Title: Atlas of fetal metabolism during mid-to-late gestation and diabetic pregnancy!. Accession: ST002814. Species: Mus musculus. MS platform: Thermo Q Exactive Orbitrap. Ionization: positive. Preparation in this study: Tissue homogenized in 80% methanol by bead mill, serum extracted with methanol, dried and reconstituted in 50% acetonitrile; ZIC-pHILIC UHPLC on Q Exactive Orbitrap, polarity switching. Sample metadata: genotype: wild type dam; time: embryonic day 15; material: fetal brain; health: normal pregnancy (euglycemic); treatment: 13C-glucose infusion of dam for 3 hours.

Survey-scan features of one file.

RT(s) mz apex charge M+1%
1389 132.076 1.4e4 - -
1389 198.091 9.8e3 - -
1392 246.242 2.1e5 1 14
1392 218.211 6.8e4 1 11
1392 122.060 5.7e4 - -
1392 144.080 2.0e4 - -
1392 138.066 1.7e4 - -
1392 195.112 1.0e4 - -
1392 308.089 4.5e3 - -
1396 184.169 1.9e4 - -
1396 198.054 1.1e4 - -
1396 234.090 6.3e3 - -
1396 217.081 5.0e3 - -
1396 642.600 4.6e3 - -
1403 200.967 1.6e4 - -
1403 147.055 6.5e3 - -
1403 85.051 4.4e3 - -
1407 169.001 1.1e4 - -
1407 181.996 9.5e3 - -
1411 298.345 6.9e3 - -
1411 151.032 5.4e3 - -
1414 391.959 1.4e4 1 25
1414 147.076 9.7e3 - -
1414 164.970 9.4e3 - -
1414 202.963 6.0e3 - -
1414 116.107 4.5e3 - -
1414 183.992 3.4e3 - -
1418 178.986 4.0e4 - -
1418 214.983 1.1e4 - -
1418 270.314 7.5e3 - -
1418 171.120 5.9e3 - -
1418 170.997 5.2e3 - -
1418 300.927 4.8e3 - -
1418 196.994 4.4e3 - -
1418 157.133 3.9e3 - -
1421 210.028 1.2e4 - -
1421 141.065 3.0e3 - -
1425 214.252 1.8e4 - -
1425 196.012 1.2e4 - -
1425 295.971 6.0e3 - -
1425 216.978 4.4e3 - -
1425 213.195 3.6e3 - -
1429 193.001 7.6e4 1 6
1429 242.283 2.4e4 1 16
1429 180.981 1.5e4 - -
1429 207.017 1.1e4 - -
1429 194.128 4.5e3 - -
1429 361.210 4.1e3 - -
1432 212.024 5.3e3 - -
1432 198.007 5.2e3 - -
1432 390.962 3.8e3 - -
1432 191.127 3.5e3 - -
1436 230.130 4.1e3 - -
1439 212.074 9.8e3 - -
1439 193.143 3.5e3 - -
1443 495.932 3.4e3 - -
1450 244.262 5.0e3 - -
1450 209.012 4.3e3 - -
1450 239.236 3.7e3 - -
1461 330.216 3.8e3 - -
1461 205.143 3.7e3 - -
1468 201.148 3.6e3 - -
1468 331.172 3.5e3 - -
1468 198.148 3.4e3 - -
1468 371.314 3.3e3 - -
1476 452.392 4.2e3 - -
1476 218.109 4.2e3 - -
1476 468.387 3.8e3 - -
1476 237.185 3.5e3 - -
1476 242.174 3.4e3 - -
1476 164.106 3.4e3 - -
1476 155.070 3.3e3 - -
1476 199.096 3.3e3 - -
1476 199.132 3.3e3 - -
1479 226.122 3.8e3 - -
1479 344.033 3.6e3 - -
1479 192.138 3.4e3 - -
1479 323.168 3.4e3 - -
1479 184.096 3.3e3 - -
1483 225.184 3.6e3 - -
1486 91.054 4.1e3 - -
1486 179.106 3.8e3 - -
1486 209.060 3.5e3 - -
1490 212.009 1.0e4 - -
1490 258.278 5.5e3 - -
1494 315.148 4.8e3 - -
1494 247.225 4.0e3 - -
1494 155.081 3.7e3 - -
1501 190.116 3.5e3 - -
1508 409.243 8.1e3 - -
1508 361.174 4.4e3 - -
1508 287.220 4.0e3 - -
1508 180.112 3.8e3 - -
1512 171.170 1.3e4 - -
1512 253.146 4.3e3 - -
1512 139.086 3.6e3 - -
1512 268.102 3.5e3 - -
1512 161.117 3.4e3 - -
1515 194.153 1.2e4 - -
1515 104.099 4.7e3 - -
